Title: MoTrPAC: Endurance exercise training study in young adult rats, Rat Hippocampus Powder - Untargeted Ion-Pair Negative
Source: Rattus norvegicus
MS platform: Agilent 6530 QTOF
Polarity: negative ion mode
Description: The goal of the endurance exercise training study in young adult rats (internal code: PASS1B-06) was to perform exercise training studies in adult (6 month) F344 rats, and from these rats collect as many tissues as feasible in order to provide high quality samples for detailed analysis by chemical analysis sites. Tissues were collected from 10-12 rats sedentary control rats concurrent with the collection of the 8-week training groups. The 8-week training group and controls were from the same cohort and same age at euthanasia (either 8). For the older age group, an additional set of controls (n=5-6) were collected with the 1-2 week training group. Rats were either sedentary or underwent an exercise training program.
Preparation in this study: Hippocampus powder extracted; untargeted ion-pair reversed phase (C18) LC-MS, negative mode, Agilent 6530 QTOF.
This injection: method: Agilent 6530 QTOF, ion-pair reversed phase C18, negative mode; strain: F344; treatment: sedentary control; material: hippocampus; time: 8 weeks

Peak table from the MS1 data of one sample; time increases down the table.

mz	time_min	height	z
803.328	15.33	1.8e3	-
472.234	15.33	1.6e3	-
141.017	15.33	1.4e3	-
491.323	15.33	1.4e3	-
624.318	15.33	1.2e3	-
682.384	15.33	1.0e3	-
724.302	15.34	4.0e3	1
891.282	15.34	1.5e3	-
487.338	15.34	1.2e3	-
912.226	15.34	1.2e3	-
982.671	15.34	1.2e3	1
894.256	15.34	1.2e3	1
572.317	15.36	4.4e3	1
1045.665	15.36	3.9e3	1
1152.163	15.36	3.3e3	-
809.279	15.36	2.3e3	1
569.342	15.36	2.2e3	-
461.293	15.36	2.1e3	-
1052.335	15.36	2.1e3	1
1067.650	15.36	1.9e3	1
1152.626	15.36	1.7e3	-
566.367	15.36	1.6e3	-
742.271	15.36	1.4e3	1
720.362	15.36	1.1e3	-
568.357	15.36	1.0e3	-
484.365	15.38	2.4e3	1
1058.605	15.38	2.3e3	1
827.252	15.38	1.2e3	-
321.211	15.38	1.1e3	-
699.386	15.38	1.0e3	1
997.203	15.38	1.0e3	-
560.304	15.39	3.7e3	-
733.227	15.39	2.1e3	1
1143.579	15.39	1.2e3	-
696.405	15.39	1.1e3	-
561.300	15.39	1.0e3	-
939.517	15.39	1.0e3	-
608.355	15.39	1.0e3	-
1164.649	15.41	3.4e3	1
648.249	15.41	3.1e3	-
999.641	15.41	3.1e3	1
823.614	15.41	1.2e3	-
1169.595	15.41	1.1e3	-
835.294	15.41	1.0e3	-
1161.676	15.41	1.0e3	-
1189.662	15.43	3.9e3	1
747.343	15.43	2.5e3	1
750.319	15.43	2.3e3	1
395.248	15.43	2.0e3	-
1101.710	15.43	2.0e3	1
818.204	15.43	1.9e3	-
421.237	15.43	1.9e3	-
744.371	15.43	1.6e3	-
1084.618	15.43	1.5e3	1
506.316	15.43	1.5e3	-
748.549	15.43	1.3e3	-
1157.692	15.43	1.2e3	-
713.401	15.43	1.2e3	-
988.158	15.43	9.9e2	-
633.353	15.44	3.2e3	1
774.566	15.44	1.7e3	1
552.334	15.44	1.6e3	-
568.314	15.44	1.1e3	-
576.372	15.44	9.9e2	-
511.305	15.46	3.1e3	1
823.572	15.46	2.5e3	-
729.386	15.46	2.2e3	1
570.334	15.46	1.7e3	-
402.295	15.46	1.2e3	-
822.439	15.46	1.0e3	-
1093.202	15.47	4.3e3	1
1178.179	15.47	3.9e3	1
677.455	15.47	3.7e3	1
494.214	15.47	3.3e3	1
655.473	15.47	2.6e3	-
491.240	15.47	2.5e3	-
656.478	15.47	2.1e3	-
933.555	15.47	1.8e3	1
576.216	15.47	1.5e3	-
603.437	15.47	1.4e3	-
907.543	15.47	1.4e3	-
696.377	15.47	1.2e3	-
930.573	15.47	1.1e3	-
821.432	15.47	1.0e3	-
497.189	15.49	2.4e3	-
678.399	15.49	1.8e3	1
984.150	15.49	1.8e3	-
253.218	15.49	1.7e3	-
335.221	15.49	1.3e3	-
1120.668	15.49	1.2e3	-
483.296	15.49	1.0e3	-
526.459	15.49	1.0e3	-
681.323	15.51	3.2e3	-
769.276	15.51	3.1e3	-
854.253	15.51	2.6e3	-
939.232	15.51	1.7e3	-
681.370	15.51	1.7e3	-
708.395	15.51	1.5e3	-
682.371	15.51	1.4e3	-
1024.210	15.51	1.3e3	-
1109.185	15.51	1.2e3	-
602.342	15.51	1.0e3	-
725.324	15.52	2.0e3	1
608.324	15.52	1.8e3	-
489.278	15.52	1.5e3	-
518.288	15.52	1.4e3	-
578.347	15.52	1.2e3	-
554.005	15.52	1.1e3	-
521.262	15.54	3.5e3	1
606.238	15.54	3.0e3	-
861.170	15.54	2.3e3	-
738.428	15.54	1.8e3	-
946.150	15.54	1.8e3	-
654.365	15.54	1.5e3	-
579.440	15.54	1.5e3	-
640.170	15.56	2.2e3	-
691.216	15.56	2.1e3	-
909.557	15.56	1.8e3	1
776.194	15.56	1.7e3	-
883.540	15.56	1.7e3	-
762.505	15.56	1.7e3	1
704.408	15.56	1.3e3	-
925.538	15.56	1.2e3	-
643.141	15.56	1.1e3	-
552.218	15.57	4.6e3	1
555.192	15.57	4.4e3	1
549.243	15.57	4.1e3	1
799.411	15.57	3.8e3	1
796.432	15.57	3.5e3	1
558.167	15.57	3.1e3	-
558.261	15.57	3.1e3	-
1037.679	15.57	2.5e3	1
1040.654	15.57	2.5e3	1
793.461	15.57	2.2e3	1
637.194	15.57	2.1e3	-
881.414	15.57	1.6e3	-
801.216	15.57	1.6e3	-
698.390	15.57	1.3e3	-
725.149	15.57	1.2e3	-
537.321	15.57	1.2e3	-
728.120	15.57	1.0e3	-
485.144	15.59	3.8e3	1
796.439	15.59	3.5e3	1
631.258	15.59	2.8e3	-
716.236	15.59	2.3e3	-
634.221	15.59	2.0e3	-
541.326	15.59	1.8e3	-
972.868	15.59	1.5e3	1
782.569	15.59	1.5e3	-
726.391	15.59	1.4e3	-
494.331	15.59	1.2e3	-
886.193	15.59	1.1e3	-
713.249	15.59	1.1e3	-
609.278	15.61	3.8e3	1
390.269	15.61	3.1e3	-
407.257	15.61	1.5e3	-
538.348	15.61	1.4e3	1
636.384	15.61	1.1e3	-
958.477	15.61	1.0e3	-
511.305	15.62	3.1e3	-
971.865	15.62	1.5e3	-
707.389	15.62	1.2e3	-
520.311	15.62	1.0e3	-
822.611	15.64	2.5e3	-
873.500	15.64	2.1e3	1
130.944	15.64	1.8e3	-
870.532	15.64	1.4e3	-
842.485	15.64	1.1e3	1
1142.119	15.66	4.6e3	1
947.587	15.66	3.8e3	1
568.358	15.66	3.6e3	-
1032.565	15.66	3.2e3	1
605.454	15.66	2.8e3	1
1117.545	15.66	2.8e3	1
571.337	15.66	2.7e3	-
402.297	15.66	1.8e3	-
983.645	15.66	1.6e3	1
711.284	15.66	1.3e3	-
708.309	15.66	1.2e3	-
939.528	15.66	1.0e3	-
542.320	15.66	1.0e3	-
279.234	15.67	4.5e3	1
626.306	15.67	2.9e3	1
629.280	15.67	2.4e3	1
361.237	15.67	2.2e3	-
433.288	15.67	1.6e3	-
714.259	15.67	1.6e3	1
572.332	15.67	1.5e3	-
884.611	15.67	1.2e3	-
650.367	15.67	1.0e3	-
364.211	15.69	1.5e3	-
737.297	15.69	9.9e2	-
634.338	15.71	2.7e3	-
564.366	15.71	2.7e3	1
998.169	15.71	1.5e3	-
947.524	15.71	1.3e3	-
965.534	15.71	1.2e3	-
963.520	15.71	1.1e3	-
438.299	15.72	1.2e3	-
628.323	15.72	1.1e3	-
